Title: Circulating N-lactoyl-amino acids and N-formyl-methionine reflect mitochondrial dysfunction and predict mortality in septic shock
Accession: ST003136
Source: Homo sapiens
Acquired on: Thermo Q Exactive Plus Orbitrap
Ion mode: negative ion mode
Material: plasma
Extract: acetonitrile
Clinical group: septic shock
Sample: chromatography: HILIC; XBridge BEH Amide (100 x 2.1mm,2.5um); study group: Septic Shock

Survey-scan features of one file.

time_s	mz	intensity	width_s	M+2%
222	87.973	4.1e5	25	-
222	119.045	3.9e5	12	-
222	302.114	3.2e5	5	-
222	337.168	3.2e5	5	-
222	295.609	3.0e5	7	-
222	429.241	2.6e5	7	-
222	74.940	2.3e5	23	-
222	245.094	2.2e5	5	-
222	219.114	2.1e5	4	-
222	112.015	1.8e5	14	-
222	107.050	1.8e5	9	-
222	125.946	1.5e5	19	-
222	150.056	1.4e5	12	-
222	327.099	1.2e5	7	-
222	120.049	9.7e4	11	-
222	616.223	9.6e4	6	-
222	165.023	9.0e4	7	-
222	322.126	6.6e4	7	-
222	141.031	6.5e4	10	-
222	211.061	6.1e4	8	-
222	88.012	5.8e4	5	-
222	303.980	4.9e4	11	-
223	112.986	7.8e5	11	-
223	257.176	7.1e5	7	-
223	131.035	6.4e5	12	-
223	112.999	6.3e5	11	11
223	196.029	5.8e5	7	-
223	481.245	4.3e5	11	-
223	222.077	4.3e5	5	-
223	319.059	4.1e5	8	-
223	105.019	4.0e5	11	-
223	79.957	3.6e5	4	-
223	159.066	3.1e5	11	-
223	187.098	2.9e5	12	-
223	178.051	2.9e5	11	-
223	245.012	2.5e5	5	-
223	130.051	2.4e5	15	-
223	108.030	2.2e5	11	-
223	127.015	1.9e5	21	-
223	201.113	1.5e5	7	-
223	310.660	1.5e5	9	-
223	123.949	1.4e5	29	-
223	156.067	1.0e5	17	-
223	317.114	9.7e4	8	-
223	90.011	9.4e4	9	-
223	121.044	9.4e4	7	-
223	694.001	8.4e4	13	-
223	291.210	7.0e4	10	-
225	237.025	9.3e5	4	-
225	142.051	9.3e5	12	-
225	249.044	8.8e5	4	-
225	183.139	8.4e5	5	-
225	105.053	7.7e5	6	-
225	88.004	7.6e5	8	-
225	145.014	7.1e5	4	-
225	158.082	7.0e5	6	-
225	129.036	6.2e5	6	-
225	99.045	5.5e5	6	-
225	106.981	5.4e5	4	-
225	125.991	5.0e5	4	-
225	74.025	4.8e5	9	-
225	173.082	4.4e5	8	-
225	126.031	4.3e5	14	-
225	139.017	4.2e5	8	-
225	143.035	4.2e5	6	-
225	144.067	4.0e5	7	-
225	151.007	3.5e5	4	-
225	172.062	3.2e5	6	-
225	72.993	2.6e5	15	-
225	167.046	2.5e5	6	-
225	186.114	2.4e5	5	-
225	132.055	2.2e5	5	-
225	245.139	2.0e5	8	-
225	240.984	1.8e5	4	-
225	347.171	1.6e5	8	-
225	157.062	1.6e5	9	-
225	271.626	1.4e5	9	-
225	143.071	1.4e5	32	-
225	157.051	1.2e5	13	-
225	123.048	1.1e5	13	-
225	114.056	1.1e5	12	-
225	121.033	1.1e5	7	-
225	253.218	1.0e5	21	-
225	91.051	9.3e4	24	-
225	156.030	8.2e4	9	-
225	133.061	7.6e4	8	-
225	147.030	7.4e4	11	-
226	90.019	9.1e5	17	-
226	93.997	7.7e5	5	-
226	129.056	7.5e5	14	-
226	115.040	7.0e5	11	-
226	307.067	5.0e5	4	-
226	144.030	4.6e5	5	-
226	111.045	4.4e5	5	-
226	283.264	4.2e5	20	-
226	290.644	4.1e5	6	-
226	287.123	3.7e5	7	-
226	279.233	3.7e5	14	-
226	234.081	3.4e5	5	-
226	249.061	3.3e5	8	-
226	281.249	3.3e5	17	-
226	159.030	3.1e5	5	-
226	299.007	2.9e5	6	-
226	187.061	2.7e5	6	-
226	158.046	2.5e5	8	-
226	137.987	2.3e5	6	-
226	275.094	2.2e5	5	-
226	260.096	2.1e5	6	-
226	251.021	2.1e5	7	-
226	85.030	2.0e5	8	-
226	253.083	2.0e5	6	-
226	132.868	1.9e5	41	-
226	220.115	1.8e5	5	-
226	316.660	1.7e5	9	-
226	269.176	1.6e5	5	-
226	401.211	1.5e5	5	-
226	269.212	1.4e5	19	-
226	321.155	1.4e5	9	-
226	113.061	1.2e5	7	-
226	295.051	1.2e5	7	-
226	88.041	1.2e5	13	-
226	523.257	1.1e5	6	-
226	122.025	1.0e5	33	-
226	303.233	8.5e4	13	-
226	573.238	8.4e4	9	-
226	171.066	8.3e4	17	-
226	138.020	7.4e4	12	-
226	199.170	7.4e4	21	-
226	155.046	6.2e4	9	-
227	590.301	8.9e5	6	-
227	100.004	5.5e5	6	-
227	305.055	4.7e5	7	-
227	128.047	3.2e5	7	-
227	284.991	2.0e5	6	-
227	116.077	2.0e5	4	-
227	112.040	1.7e5	15	-
227	307.052	1.7e5	5	-
227	172.098	1.6e5	6	-
227	278.975	1.2e5	11	-
227	406.975	1.1e5	5	-
227	297.027	9.7e4	5	-
227	171.103	9.5e4	39	-
227	185.082	7.8e4	13	-
227	140.035	6.6e4	11	-
227	495.260	6.6e4	8	-
227	111.009	5.8e4	12	-
228	345.156	7.2e5	11	-
228	330.919	4.8e5	7	46
228	74.025	4.1e5	8	-
228	236.103	3.9e5	6	-
228	243.160	3.8e5	8	-
228	232.087	3.2e5	6	-
228	230.023	2.5e5	7	-
228	597.365	2.3e5	7	-
228	337.058	1.8e5	5	-
228	303.652	1.5e5	11	-
228	157.087	1.4e5	35	-
228	248.064	1.3e5	9	-
228	325.165	1.2e5	5	-
228	329.923	1.1e5	9	-
228	134.865	1.1e5	45	-
228	328.998	1.1e5	11	-
228	391.209	1.0e5	7	-
229	207.014	6.3e5	8	-
229	312.073	6.1e5	6	-
229	277.145	5.7e5	6	-
229	137.024	4.8e5	7	-
229	157.027	3.5e5	12	-
229	304.614	3.2e5	9	-
229	251.095	3.2e5	6	-
229	163.007	3.1e5	6	-
229	303.002	2.6e5	9	-
229	226.023	2.3e5	5	-
229	480.297	2.2e5	11	-
229	147.047	2.1e5	11	-
229	309.652	2.1e5	7	-
229	242.044	1.9e5	12	-
229	130.087	1.8e5	8	-
229	136.040	1.6e5	11	-
229	206.017	1.6e5	7	-
229	361.151	1.5e5	11	-
229	159.024	1.5e5	11	-
229	259.013	1.4e5	6	-
229	227.021	1.4e5	6	-
229	168.041	1.1e5	8	-
229	358.179	9.9e4	6	-
229	462.287	8.4e4	6	-
229	159.845	7.5e4	8	-
229	146.051	7.2e4	7	-
230	100.023	5.8e5	6	-
230	227.104	5.7e5	6	-
230	181.072	5.5e5	8	-
230	262.039	5.0e5	6	-
230	210.932	5.0e5	6	-
230	539.250	5.0e5	5	-
230	289.637	4.0e5	6	-
230	229.119	3.5e5	7	-
230	144.012	3.3e5	5	-
230	121.051	3.1e5	8	-
230	197.046	3.0e5	6	-
